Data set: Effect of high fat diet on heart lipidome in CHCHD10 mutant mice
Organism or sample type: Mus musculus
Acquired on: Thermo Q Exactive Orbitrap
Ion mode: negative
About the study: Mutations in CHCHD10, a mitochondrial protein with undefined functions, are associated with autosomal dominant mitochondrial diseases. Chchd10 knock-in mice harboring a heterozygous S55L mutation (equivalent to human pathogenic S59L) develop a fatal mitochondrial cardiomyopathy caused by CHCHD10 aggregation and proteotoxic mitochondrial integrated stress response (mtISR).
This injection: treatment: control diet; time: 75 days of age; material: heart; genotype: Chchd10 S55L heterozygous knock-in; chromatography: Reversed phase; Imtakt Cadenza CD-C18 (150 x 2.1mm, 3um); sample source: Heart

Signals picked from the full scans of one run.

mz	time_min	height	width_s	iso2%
1030.4796	14.53	4.9e4	13	-
1013.4925	14.55	2.4e5	14	-
967.4957	14.55	1.7e5	14	-
1104.4838	14.55	8.2e4	14	-
248.9214	14.55	8.1e4	21	-
602.8915	14.55	5.4e4	23	-
823.4893	14.55	5.1e4	12	-
1019.5094	14.57	5.3e5	15	23
941.4888	14.57	3.2e5	20	-
768.4974	14.57	2.1e5	12	-
1081.4809	14.57	1.3e5	16	-
220.8857	14.57	1.1e5	12	-
1024.4622	14.57	1.0e5	8	67
1035.4837	14.57	1.0e5	16	-
982.4524	14.57	7.4e4	13	-
1149.4644	14.57	5.2e4	13	-
848.5450	14.59	5.0e5	14	-
1087.4955	14.59	1.7e5	15	-
1050.4392	14.59	8.7e4	13	-
1288.7360	14.59	7.3e4	9	-
1261.7174	14.59	5.4e4	12	60
770.5040	14.59	4.8e4	15	-
828.4802	14.61	5.1e5	13	-
1014.4966	14.61	1.7e5	13	-
1003.4943	14.61	1.2e5	13	-
916.5324	14.61	7.1e4	18	-
1118.4275	14.61	5.9e4	13	-
882.5181	14.61	4.7e4	6	-
844.4549	14.61	4.7e4	14	-
797.5343	14.63	5.0e5	13	18
1271.7474	14.63	2.4e5	13	30
1036.4981	14.63	1.8e5	15	-
845.4701	14.63	1.8e5	14	18
896.4661	14.63	1.7e5	14	-
889.5204	14.63	8.9e4	14	-
818.4512	14.63	8.2e4	9	-
759.5186	14.63	7.8e4	13	-
836.5276	14.63	6.0e4	4	-
906.5112	14.63	5.1e4	6	-
714.5060	14.63	4.9e4	6	-
1155.4839	14.63	4.7e4	11	-
842.5148	14.65	2.9e5	12	-
890.4496	14.65	6.8e4	14	-
1197.7485	14.65	6.6e4	9	-
964.4555	14.65	4.8e4	8	-
909.5514	14.67	4.4e5	15	20
1339.7342	14.67	5.2e4	12	-
913.4554	14.67	4.8e4	12	-
924.5766	14.68	2.3e5	11	21
791.5183	14.68	1.4e5	18	-
977.5367	14.68	4.9e4	15	-
806.5345	14.68	4.7e4	18	-
872.4682	14.74	5.7e4	8	-
918.4963	14.76	2.5e5	9	20
963.4765	14.76	8.0e4	9	-
917.5679	14.76	6.3e4	12	-
446.3761	14.76	6.1e4	12	-
907.5338	14.76	5.2e4	14	-
836.5438	14.78	4.9e5	13	17
804.4805	14.78	1.4e5	13	-
968.5634	14.78	1.0e5	15	-
693.4717	14.78	9.0e4	11	-
891.4790	14.78	8.4e4	9	50
917.4855	14.78	7.8e4	11	-
1004.1869	14.78	5.7e4	13	-
1031.4633	14.78	5.0e4	11	-
1054.4687	14.78	4.5e4	5	-
969.4909	14.80	2.1e5	7	24
748.5140	14.80	1.5e5	11	-
1037.4900	14.80	8.7e4	17	-
986.4804	14.80	7.5e4	7	-
265.1475	14.80	6.2e4	25	-
1589.0608	14.80	5.4e4	8	-
868.5315	14.82	4.1e5	12	23
790.5118	14.82	1.4e5	15	-
904.5331	14.82	7.1e4	20	-
1191.7369	14.82	6.3e4	9	-
1067.4811	14.82	5.4e4	10	-
937.5245	14.84	8.9e4	8	-
1071.5092	14.84	7.7e4	16	-
1116.4934	14.86	7.1e4	13	-
832.5503	14.86	5.2e4	27	-
831.4990	14.88	7.5e4	17	-
212.7682	14.88	4.9e4	10	-
1122.5096	14.90	4.8e4	10	-
935.5364	14.92	4.4e5	15	-
980.5181	14.92	3.1e5	14	20
934.5218	14.92	2.8e5	14	-
1003.5244	14.92	2.1e5	14	23
1002.5092	14.92	1.5e5	16	-
998.4891	14.92	1.4e5	14	49
1048.5045	14.92	1.3e5	15	27
212.6428	14.92	1.2e5	12	-
976.5056	14.92	1.0e5	14	50
964.5395	14.92	9.8e4	10	39
1109.4752	14.92	8.2e4	6	-
740.5202	14.92	7.6e4	12	-
1066.4806	14.92	7.0e4	10	-
811.5217	14.92	5.6e4	9	-
212.8938	14.92	4.9e4	12	-
894.5849	14.92	4.8e4	9	-
1044.4922	14.92	4.7e4	10	-
902.5284	14.94	3.1e5	9	-
908.5178	14.94	2.3e5	17	-
790.5401	14.94	2.0e5	13	27
1054.5228	14.94	1.5e5	19	-
830.4951	14.94	1.5e5	15	-
995.5068	14.94	1.3e5	15	68
820.5136	14.94	1.2e5	9	-
991.6388	14.94	8.7e4	9	-
1012.4938	14.94	6.1e4	9	-
1041.4875	14.94	5.7e4	14	-
1063.4936	14.94	5.4e4	12	97
911.5184	14.94	5.2e4	15	-
927.5217	14.96	5.7e5	13	17
944.5103	14.96	1.4e5	13	-
970.5204	14.96	7.8e4	13	-
1038.4960	14.96	7.3e4	16	-
1032.5278	14.96	5.1e4	16	-
719.4870	14.98	4.0e5	19	13
695.4654	14.98	1.1e5	17	-
844.5355	14.98	5.6e4	14	-
1110.2890	14.98	5.3e4	3	-
1057.4765	14.98	5.0e4	3	-
898.4844	14.98	4.9e4	19	-
1070.4963	15.00	4.9e4	14	-
710.4767	15.02	1.5e5	12	-
895.5339	15.02	1.3e5	14	-
989.4914	15.02	6.5e4	12	-
242.1758	15.02	5.9e4	29	-
1592.0690	15.03	2.2e5	12	46
863.5635	15.03	1.2e5	15	-
294.1789	15.03	6.5e4	29	-
1012.5501	15.03	5.9e4	12	-
933.4528	15.05	5.7e4	12	-
892.5315	15.07	2.5e5	15	-
944.5627	15.07	2.0e5	14	23
808.5491	15.07	1.1e5	13	-
960.5224	15.07	1.1e5	13	-
846.4656	15.07	9.7e4	14	-
924.4899	15.07	9.6e4	15	-
912.4537	15.07	9.2e4	14	-
814.5178	15.07	8.2e4	12	-
985.4566	15.07	8.2e4	12	-
866.5481	15.07	7.5e4	8	-
837.4899	15.07	5.0e4	13	-
602.8911	15.07	4.9e4	15	-
1574.0216	15.09	2.0e5	10	54
1566.0535	15.09	7.1e4	10	-
1001.4395	15.09	5.4e4	11	-
914.4542	15.09	4.6e4	9	-
916.4658	15.11	2.2e5	14	19
870.4694	15.11	1.9e5	10	-
849.5046	15.11	1.9e5	13	-
938.4570	15.11	9.3e4	13	-
1596.0006	15.11	8.8e4	11	60
935.4405	15.11	8.4e4	12	-
1542.0524	15.11	7.9e4	13	53
936.5234	15.11	6.8e4	11	-
906.4671	15.11	6.7e4	14	-
473.2821	15.11	6.3e4	11	-
973.4413	15.11	6.1e4	11	-
1052.4404	15.11	5.5e4	9	-
922.4832	15.13	5.4e5	13	-
526.4475	15.13	3.5e5	12	16
844.4666	15.13	2.2e5	15	-
939.4727	15.13	1.6e5	12	-
884.4855	15.13	1.4e5	11	-
812.4852	15.13	1.1e5	13	-
900.4899	15.13	6.6e4	20	-
931.4368	15.13	6.6e4	9	-
887.4595	15.13	6.2e4	13	-
956.4620	15.13	6.0e4	8	-
1002.4274	15.13	4.6e4	14	-
913.4582	15.13	4.5e4	7	-
543.4378	15.15	3.0e5	12	13
868.5326	15.15	2.1e5	12	-
990.4685	15.15	1.8e5	13	24
516.4186	15.15	1.5e5	12	-
813.4901	15.15	1.0e5	16	-
517.4228	15.15	8.6e4	9	-
765.5765	15.15	8.3e4	14	-
723.5213	15.15	5.6e4	9	-
594.4352	15.15	5.2e4	8	-
1006.4418	15.15	4.7e4	7	-
832.5140	15.17	3.4e5	14	-
984.4532	15.17	1.5e5	14	-
764.5239	15.17	1.3e5	14	-
934.4383	15.17	9.0e4	15	-
750.5398	15.17	8.6e4	11	-
848.4676	15.17	7.3e4	13	-
1007.4607	15.17	6.4e4	13	-
974.4468	15.17	5.3e4	13	-
763.5113	15.17	4.7e4	9	-
795.5184	15.19	2.6e5	13	-
780.4798	15.19	1.8e5	11	-
893.5628	15.19	1.5e5	22	-
871.5334	15.19	9.9e4	14	-
843.4772	15.21	7.6e4	8	-
866.4523	15.21	5.5e4	6	-
968.5113	15.21	4.9e4	5	-
794.4509	15.23	4.9e4	7	-
804.4801	15.25	3.9e5	10	20
834.5655	15.25	1.1e5	12	-
821.4721	15.25	1.1e5	8	-
235.9258	15.25	7.8e4	30	-
872.4687	15.27	1.0e5	6	-
744.4976	15.27	7.8e4	12	-
690.0051	15.27	6.3e4	14	-
954.5043	15.27	5.3e4	26	-
362.8751	15.27	4.7e4	20	-
847.5496	15.29	4.7e4	16	-
911.5362	15.31	4.8e5	19	-
901.5789	15.31	2.1e5	14	-
979.5236	15.31	1.6e5	16	-
1568.0681	15.31	1.3e5	14	-
870.5857	15.31	7.0e4	14	-
1047.5105	15.31	6.5e4	9	-
941.5354	15.31	6.5e4	29	-
1092.4925	15.31	5.8e4	9	-
1587.0395	15.31	5.3e4	3	-
962.5350	15.33	6.4e5	20	-
784.5136	15.33	6.3e5	16	-
823.5505	15.33	4.6e5	10	-
898.5560	15.33	1.2e5	16	-
1030.5234	15.33	1.2e5	22	-
1518.0510	15.33	1.1e5	13	70
1025.5094	15.33	9.1e4	15	-
929.5292	15.33	8.1e4	16	-
969.4937	15.33	5.7e4	9	-
878.5310	15.35	3.1e5	15	-
858.5654	15.35	1.7e5	13	-
797.5336	15.35	1.7e5	13	-
974.4890	15.35	1.6e5	13	-
1031.5356	15.35	1.5e5	19	-
971.4945	15.35	9.9e4	6	-
650.9492	15.35	7.8e4	7	-
1042.4812	15.35	6.5e4	22	-
968.6432	15.35	5.7e4	12	-
820.5127	15.36	5.7e5	14	-
956.5178	15.36	3.9e5	15	42
912.5401	15.36	2.4e5	16	-
206.8929	15.36	9.9e4	13	-
1017.4884	15.36	8.6e4	12	-
1598.0864	15.36	8.1e4	7	-
827.1891	15.36	6.3e4	8	-
206.5200	15.36	6.3e4	9	-
206.6424	15.38	1.8e5	12	-
886.5151	15.38	1.2e5	10	-
825.9462	15.38	6.2e4	9	-
766.5374	15.40	4.4e5	13	22
910.5194	15.42	3.2e5	15	-
879.5333	15.42	1.5e5	16	-
1024.5054	15.42	1.5e5	17	-
978.5066	15.42	1.2e5	21	-
1032.5358	15.42	8.9e4	17	-
976.4901	15.42	8.8e4	13	-
967.6391	15.42	8.6e4	16	-
946.5188	15.42	7.7e4	21	-
1026.5107	15.42	7.4e4	15	-
1046.4960	15.42	7.1e4	14	-
309.1707	15.42	5.7e4	34	-
964.5399	15.44	2.2e5	17	-
790.5406	15.44	1.4e5	15	-
1013.4934	15.44	1.2e5	17	-
1582.1020	15.44	6.8e4	13	-
972.4943	15.44	6.4e4	13	-
887.5201	15.44	6.2e4	14	-
812.5477	15.46	3.9e5	13	19
927.5224	15.46	3.4e5	16	-
829.4818	15.46	8.8e4	15	-
981.5265	15.46	7.0e4	9	-
973.5007	15.46	6.4e4	5	-
1041.4934	15.46	5.1e4	12	-
225.0400	15.46	4.9e4	8	-
836.5229	15.48	1.4e5	10	-
914.5427	15.48	8.7e4	15	-
952.5082	15.48	7.7e4	10	-
880.5345	15.48	7.0e4	8	-
1527.0640	15.50	3.0e5	10	37
686.4766	15.50	2.8e5	13	-
926.5917	15.50	1.1e5	15	-
1492.0101	15.50	8.2e4	10	-
995.5071	15.50	7.8e4	9	-
965.5417	15.50	7.0e4	7	-
1595.0486	15.50	6.7e4	7	-
803.5542	15.50	6.5e4	12	-
876.4643	15.50	5.6e4	3	-
250.1443	15.50	4.8e4	6	-
1367.9778	15.50	4.7e4	9	-
1576.0710	15.50	4.6e4	8	-
909.5502	15.52	4.3e5	14	-
869.5358	15.52	8.0e4	15	-
1015.5070	15.54	5.6e4	9	-
830.4814	15.56	3.4e5	12	-
249.9780	15.56	3.1e5	8	-
235.9257	15.56	1.7e5	8	-
875.4596	15.56	1.2e5	10	-
829.4664	15.56	9.3e4	13	-
898.4647	15.56	8.1e4	7	-
843.4782	15.56	6.8e4	9	-
943.4470	15.56	5.7e4	10	-
1047.5110	15.56	5.6e4	15	-
844.4714	15.56	5.3e4	5	-
881.4775	15.58	2.3e5	12	23
1068.6690	15.58	1.1e5	10	-
970.5273	15.58	1.1e5	12	-
855.4990	15.58	8.9e4	20	-
949.4643	15.58	6.5e4	8	-
943.5041	15.58	6.4e4	8	-
886.4340	15.58	6.4e4	7	-
865.4581	15.58	5.4e4	13	-
788.5463	15.58	4.7e4	7	-
780.5512	15.58	4.7e4	9	-
718.4819	15.60	6.0e5	12	-
953.5385	15.60	3.6e5	11	25
792.5189	15.60	2.3e5	13	19
803.4611	15.60	1.2e5	10	-
1165.6900	15.60	1.2e5	13	43
1021.5248	15.60	1.1e5	9	-
944.5108	15.60	8.8e4	12	-
786.4710	15.60	6.0e4	10	-
935.5360	15.60	4.7e4	9	-
871.4461	15.60	4.7e4	12	-
808.5478	15.60	4.5e4	24	-
1263.7176	15.62	9.7e4	9	-
1007.5100	15.62	7.7e4	11	-
831.5465	15.62	5.2e4	7	-
390.8699	15.62	5.1e4	10	-
748.4912	15.64	1.3e5	13	-
379.2680	15.64	5.9e4	23	-
840.5677	15.64	4.8e4	12	-
939.5254	15.66	3.1e5	11	-
839.5045	15.66	1.9e5	11	-
832.5508	15.66	1.1e5	18	-
880.5096	15.66	1.1e5	11	-
848.5396	15.66	7.3e4	13	-
939.9935	15.66	6.7e4	17	-
907.4925	15.66	5.2e4	8	-
1247.7211	15.68	1.8e5	11	31
860.5815	15.68	1.0e5	11	-
326.1873	15.68	6.7e4	31	-
931.4942	15.69	1.5e5	14	-
297.1527	15.69	1.1e5	30	-
602.4820	15.69	7.4e4	12	-
312.1719	15.69	5.8e4	21	-
633.8853	15.69	4.9e4	16	-
632.8856	15.69	4.8e4	12	-
1315.7100	15.69	4.6e4	8	-
780.4796	15.71	2.7e5	12	15
838.5606	15.71	2.4e5	19	-
915.4715	15.71	7.4e4	14	-
265.1474	15.71	5.8e4	31	-
960.4535	15.71	5.7e4	12	-
231.9315	15.73	3.6e5	112	-
847.4847	15.73	2.6e5	13	-
844.5138	15.73	1.3e5	14	-
846.4690	15.73	7.8e4	13	-
911.4964	15.73	7.8e4	6	-
797.4716	15.73	7.4e4	8	-
905.4813	15.73	6.5e4	12	-
859.4880	15.73	5.4e4	12	-
806.4964	15.73	5.3e4	13	-
776.5246	15.75	3.4e5	12	-
838.5187	15.75	2.6e5	13	-
898.4857	15.75	2.2e5	13	23
868.5305	15.75	2.0e5	27	-
860.4958	15.75	1.3e5	12	-
892.4657	15.75	1.2e5	10	51
820.4676	15.75	1.1e5	12	-
970.5776	15.75	1.0e5	14	-
1517.0561	15.75	9.9e4	8	77
811.4989	15.75	9.5e4	10	-
1508.0899	15.75	8.6e4	8	99
634.8811	15.75	7.7e4	24	-
248.9216	15.75	6.8e4	22	-
851.5184	15.75	6.6e4	10	-
602.8912	15.75	6.4e4	19	-
1545.0717	15.75	6.2e4	16	-
721.5026	15.75	5.4e4	7	-
362.8751	15.75	5.3e4	9	-
837.4933	15.77	1.5e5	12	-
822.5313	15.77	1.4e5	14	-
825.5047	15.77	1.3e5	10	-
931.9965	15.77	1.2e5	13	-
1539.0406	15.77	1.2e5	9	45
791.4974	15.77	9.3e4	13	-
1529.0838	15.77	8.3e4	10	87
914.4588	15.77	7.7e4	14	-
950.5845	15.77	6.8e4	12	-
1557.0890	15.77	6.1e4	8	-
784.5490	15.77	6.0e4	13	-
1537.0424	15.77	5.5e4	8	-
1526.0201	15.77	5.0e4	7	-
910.4381	15.77	4.9e4	13	-
843.5106	15.79	2.8e5	12	-
1535.1061	15.79	6.7e4	9	-
895.4782	15.79	4.5e4	9	-
841.5219	15.81	5.9e5	10	-
785.5176	15.81	2.2e5	17	-
